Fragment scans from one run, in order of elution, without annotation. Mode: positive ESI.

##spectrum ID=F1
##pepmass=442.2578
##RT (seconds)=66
119.0820 | 7; 119.0887 | 4;
129.0576 | 3; 133.0667 | 10;
135.0851 | 6; 207.1078 | 5;
263.1306 | 39; 397.2004 | 100;
442.2567 | 73

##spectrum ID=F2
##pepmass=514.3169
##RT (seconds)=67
100.1156 | 14; 119.0840 | 15;
135.0795 | 1; 415.2120 | 32;
514.3105 | 100

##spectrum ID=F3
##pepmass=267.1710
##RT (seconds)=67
80.9741 | 9; 98.9857 | 100;
147.0054 | 5; 155.0439 | 34;
184.1800 | 5; 211.1089 | 17;
239.2009 | 7; 249.2138 | 4;
249.2205 | 9

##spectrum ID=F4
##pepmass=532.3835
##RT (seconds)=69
89.0571 | 5; 118.0869 | 7;
131.0849 | 3; 178.1176 | 4;
233.1818 | 8; 277.2201 | 13;
367.9857 | 10; 470.0494 | 11;
490.1106 | 3; 514.2509 | 3;
515.3268 | 24; 515.3861 | 6;
532.3847 | 100

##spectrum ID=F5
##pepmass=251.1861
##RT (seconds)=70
59.0542 | 5; 121.0228 | 20;
149.0239 | 100; 167.1316 | 3;
167.1425 | 11; 191.0697 | 9;
209.1793 | 19

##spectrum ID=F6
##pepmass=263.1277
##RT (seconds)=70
82.9943 | 8; 101.0149 | 16;
101.9495 | 5; 104.9902 | 23;
119.0874 | 5; 129.0517 | 21;
133.0611 | 16; 133.0774 | 16;
142.9776 | 11; 143.0225 | 60;
143.0514 | 41; 162.0126 | 23;
203.0782 | 100; 245.2314 | 7;
263.1300 | 29

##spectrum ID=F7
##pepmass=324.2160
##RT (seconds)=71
139.0148 | 30; 149.0191 | 45;
149.0304 | 14; 194.9265 | 3;
201.0477 | 23; 223.0978 | 10;
262.9800 | 11; 279.0882 | 19;
279.0967 | 92; 279.1525 | 17;
279.1635 | 16; 307.1678 | 10;
307.2258 | 49; 324.2204 | 100

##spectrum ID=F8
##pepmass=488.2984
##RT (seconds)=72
74.1007 | 2; 99.0476 | 2;
119.0834 | 3; 119.0928 | 1;
131.0831 | 1; 133.0643 | 31;
135.0767 | 4; 135.0892 | 1;
141.0893 | 2; 157.0993 | 2;
159.0830 | 1; 177.1224 | 5;
201.0891 | 3; 231.1031 | 22;
233.1154 | 6; 249.1100 | 44;
291.1570 | 12; 309.1656 | 20;
309.1761 | 12; 359.1960 | 1;
359.2147 | 1; 415.2044 | 8;
425.2272 | 12; 471.2787 | 8;
471.3280 | 12; 488.2985 | 100

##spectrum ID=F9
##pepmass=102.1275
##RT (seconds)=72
58.0681 | 7; 60.0480 | 94;
60.0853 | 14; 72.0835 | 3;
74.0973 | 8; 102.1299 | 100

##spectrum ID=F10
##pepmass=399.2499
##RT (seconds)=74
59.0619 | 11; 101.0958 | 3;
119.0861 | 2; 120.0878 | 5;
121.0929 | 3; 133.0720 | 11;
135.0818 | 5; 199.0731 | 18;
216.9526 | 8; 256.9641 | 23;
256.9930 | 2; 299.1573 | 19;
338.9641 | 37; 399.2463 | 100

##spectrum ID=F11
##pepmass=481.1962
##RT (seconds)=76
143.1526 | 2; 228.8785 | 4;
298.8756 | 2; 340.2730 | 6;
359.0412 | 5; 419.0384 | 9;
420.9619 | 2; 462.8344 | 3;
481.1986 | 100

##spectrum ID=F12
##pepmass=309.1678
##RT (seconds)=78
69.0377 | 5; 95.0899 | 6;
105.0686 | 10; 133.0648 | 100;
137.0586 | 12; 181.0978 | 4;
193.1191 | 18; 221.1082 | 5;
247.0341 | 5; 249.1071 | 5;
249.1182 | 10; 249.1928 | 16

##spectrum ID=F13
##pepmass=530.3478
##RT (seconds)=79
59.0655 | 2; 88.1121 | 4;
103.0399 | 3; 105.0743 | 2;
107.0888 | 3; 157.0551 | 2;
201.1704 | 4; 203.1863 | 3;
269.2205 | 6; 330.2797 | 5;
389.2650 | 100; 468.0534 | 3;
530.3472 | 30

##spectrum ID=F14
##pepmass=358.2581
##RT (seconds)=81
57.0745 | 3; 135.0916 | 17;
145.0999 | 2; 165.0645 | 6;
166.0798 | 3; 179.1077 | 4;
191.1036 | 4; 193.1146 | 4;
197.0825 | 4; 205.0842 | 2;
211.1291 | 2; 221.1206 | 2;
229.0391 | 10; 249.1910 | 5;
253.1370 | 2; 256.9606 | 4;
281.2091 | 9; 309.2035 | 17;
313.1399 | 5; 341.0920 | 100

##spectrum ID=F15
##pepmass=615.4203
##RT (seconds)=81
89.0629 | 6; 177.1024 | 3;
283.1737 | 14; 309.2777 | 36;
589.3657 | 20; 589.3795 | 49;
597.8922 | 50; 606.9178 | 10;
615.4138 | 100

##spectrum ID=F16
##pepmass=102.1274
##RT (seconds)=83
58.0688 | 6; 60.0479 | 85;
60.0849 | 13; 74.0995 | 5;
102.1293 | 100

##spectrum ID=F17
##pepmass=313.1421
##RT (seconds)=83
91.0566 | 100; 115.0601 | 5;
149.0220 | 76; 205.0803 | 35

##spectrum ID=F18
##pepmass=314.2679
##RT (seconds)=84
81.0828 | 8; 88.1148 | 53;
91.0538 | 38; 91.0634 | 6;
92.0643 | 17; 93.0656 | 27;
95.0868 | 18; 100.1094 | 9;
119.0880 | 46; 121.1039 | 14;
135.0847 | 4; 135.1109 | 4;
147.1178 | 4; 149.0208 | 47;
149.0965 | 4; 150.0232 | 31;
153.0919 | 4; 169.1553 | 12;
171.1279 | 8; 206.0877 | 5;
243.2148 | 10; 255.1254 | 5;
261.2228 | 15; 273.1801 | 82;
279.1284 | 16; 279.1885 | 21;
279.2291 | 100; 297.2403 | 86

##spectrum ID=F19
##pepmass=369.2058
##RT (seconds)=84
59.0638 | 5; 71.0492 | 9;
107.0899 | 3; 117.0733 | 3;
119.0848 | 67; 133.0661 | 8;
135.0752 | 7; 209.1106 | 9;
268.1625 | 31; 309.1933 | 3;
327.0598 | 3; 352.1947 | 9;
369.2068 | 100

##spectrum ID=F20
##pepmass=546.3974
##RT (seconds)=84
71.0888 | 1; 89.0604 | 2;
100.1183 | 1; 117.0931 | 1;
121.0647 | 3; 125.0006 | 1;
133.0866 | 3; 165.0843 | 1;
165.0965 | 2; 177.1113 | 6;
184.0719 | 5; 191.1067 | 1;
193.1206 | 2; 209.1178 | 2;
247.2038 | 5; 291.2385 | 5;
315.1820 | 1; 335.2516 | 2;
335.2691 | 1; 403.2139 | 2;
403.2374 | 4; 426.1530 | 3;
426.1727 | 1; 485.3578 | 2;
501.2901 | 1; 529.2730 | 2;
529.3611 | 8; 529.3815 | 14;
546.3995 | 100

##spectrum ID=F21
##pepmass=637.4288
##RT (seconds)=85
89.0610 | 7; 287.1542 | 4;
309.2758 | 11; 309.2881 | 16;
349.1658 | 2; 495.1925 | 2;
509.0971 | 5; 517.3336 | 3;
517.3649 | 20; 552.2281 | 3;
554.2565 | 8; 575.1694 | 11;
577.3944 | 11; 611.3977 | 8;
619.8899 | 8; 619.9198 | 25;
631.4110 | 11; 637.4310 | 100

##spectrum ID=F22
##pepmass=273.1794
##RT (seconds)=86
199.1286 | 5; 226.0740 | 2;
227.0878 | 2; 244.0831 | 5;
255.0846 | 5; 255.1793 | 2;
256.1401 | 7; 256.1648 | 18;
256.2325 | 8; 273.1767 | 100

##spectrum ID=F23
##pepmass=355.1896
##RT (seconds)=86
152.0605 | 15; 159.1055 | 8;
159.1158 | 23; 221.1134 | 45;
273.1792 | 100

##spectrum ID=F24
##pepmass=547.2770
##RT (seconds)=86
59.0607 | 10; 59.0713 | 5;
133.0785 | 4; 383.1442 | 27;
403.2262 | 3; 425.0606 | 13;
425.1537 | 6; 530.3801 | 7;
547.2739 | 100

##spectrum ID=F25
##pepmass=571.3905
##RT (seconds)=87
89.0586 | 4; 89.0686 | 2;
111.1195 | 7; 133.0874 | 3;
309.2699 | 8; 309.2768 | 30;
309.2851 | 12; 405.1088 | 19;
441.0984 | 15; 449.0948 | 10;
449.1158 | 20; 497.1489 | 21;
545.3435 | 5; 545.3694 | 55;
553.8660 | 68; 553.8892 | 16;
571.3948 | 100

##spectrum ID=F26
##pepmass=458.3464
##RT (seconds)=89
85.1024 | 1; 119.0849 | 3;
121.0671 | 4; 133.0856 | 6;
147.0826 | 2; 165.0917 | 5;
177.1162 | 4; 209.1170 | 2;
227.1319 | 1; 247.2055 | 7;
291.2269 | 7; 315.1808 | 44;
335.2512 | 2; 441.2279 | 9;
441.3254 | 67; 458.3483 | 100

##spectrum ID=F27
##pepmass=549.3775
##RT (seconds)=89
87.0406 | 2; 89.0622 | 7;
95.0898 | 2; 133.0876 | 9;
177.1132 | 6; 184.0786 | 3;
195.1209 | 4; 239.1464 | 2;
265.2474 | 11; 287.1491 | 5;
309.2805 | 54; 371.2295 | 4;
419.2304 | 4; 429.2610 | 3;
489.1143 | 4; 523.3531 | 56;
531.8575 | 72; 532.3479 | 9;
540.8406 | 1; 540.8613 | 12;
549.3786 | 100

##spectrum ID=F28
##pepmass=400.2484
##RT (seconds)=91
59.0620 | 6; 74.0939 | 1;
74.0996 | 9; 88.1137 | 47;
107.0887 | 5; 119.0824 | 8;
119.0934 | 2; 133.0585 | 8;
151.0775 | 2; 159.1082 | 6;
233.1178 | 7; 263.1267 | 10;
337.9894 | 10; 339.9764 | 14;
340.1200 | 3; 341.1004 | 23;
355.1060 | 21; 355.1877 | 9;
383.0999 | 3; 383.2191 | 29;
400.2476 | 100

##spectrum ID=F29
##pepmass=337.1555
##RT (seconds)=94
59.0616 | 1; 201.0361 | 5;
216.9493 | 3; 337.1517 | 100

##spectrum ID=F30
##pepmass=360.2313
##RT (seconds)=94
55.0557 | 3; 105.0365 | 16;
163.0747 | 72; 253.9249 | 6;
315.1690 | 4; 343.1051 | 9;
343.1637 | 11; 360.2296 | 100

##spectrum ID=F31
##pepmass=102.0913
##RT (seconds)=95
58.0693 | 9; 60.0481 | 100;
60.0850 | 17; 74.0983 | 8;
102.0936 | 82

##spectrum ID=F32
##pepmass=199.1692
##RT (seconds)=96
55.0587 | 14; 57.9367 | 9;
85.9445 | 8; 87.0599 | 9;
98.9602 | 41; 98.9744 | 67;
116.9448 | 25; 126.9672 | 5;
140.0012 | 11; 157.0955 | 17;
157.9716 | 100; 158.0097 | 70;
158.0461 | 12

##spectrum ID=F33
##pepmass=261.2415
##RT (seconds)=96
59.0633 | 13; 98.9762 | 100;
99.9793 | 60; 109.1008 | 13;
139.9956 | 28; 140.0036 | 10;
141.0025 | 58; 141.0410 | 15;
159.0057 | 26; 159.0299 | 94;
160.0034 | 54; 200.9270 | 6;
201.0620 | 12

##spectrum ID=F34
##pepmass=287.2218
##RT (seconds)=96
59.0644 | 6; 59.0692 | 10;
89.1151 | 4; 106.9670 | 9;
119.0868 | 9; 128.0717 | 5;
131.0824 | 5; 143.0824 | 20;
228.1571 | 25; 245.1424 | 20;
252.2038 | 27; 270.1752 | 100;
270.2519 | 28

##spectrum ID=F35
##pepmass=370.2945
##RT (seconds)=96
57.0747 | 15; 88.1107 | 18;
91.0523 | 13; 119.0883 | 24;
121.0677 | 15; 133.0637 | 7;
142.0790 | 59; 157.0997 | 99;
161.0983 | 7; 165.0962 | 15;
203.1407 | 41; 227.1235 | 47;
311.1762 | 5; 353.2177 | 33;
353.2648 | 39; 370.2990 | 100

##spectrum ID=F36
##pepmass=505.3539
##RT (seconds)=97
135.1156 | 4; 199.0986 | 5;
223.0514 | 5; 309.2782 | 19;
364.2841 | 20; 445.1325 | 7;
445.1916 | 100; 479.3251 | 77;
487.8358 | 31

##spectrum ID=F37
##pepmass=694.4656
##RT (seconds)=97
133.0800 | 7; 287.1357 | 2;
309.2621 | 6; 309.2828 | 28;
579.5331 | 77; 685.9438 | 40;
694.4676 | 100

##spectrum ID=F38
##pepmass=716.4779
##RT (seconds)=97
309.2708 | 10; 309.2815 | 2;
707.9742 | 34; 716.4789 | 100

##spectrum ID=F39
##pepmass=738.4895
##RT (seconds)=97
89.0605 | 2; 175.1015 | 5;
309.2690 | 2; 309.2873 | 6;
729.9744 | 82; 738.4894 | 100

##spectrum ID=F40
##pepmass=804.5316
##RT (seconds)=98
89.0625 | 2; 133.0800 | 1;
177.1136 | 2; 309.2771 | 25;
327.1931 | 3; 795.9888 | 5;
796.0103 | 20; 804.5246 | 100

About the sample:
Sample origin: Homo sapiens
Time: 7 days
Method: positive ion mode
Dose: 1 uM
Material: white adipose tissue
Project: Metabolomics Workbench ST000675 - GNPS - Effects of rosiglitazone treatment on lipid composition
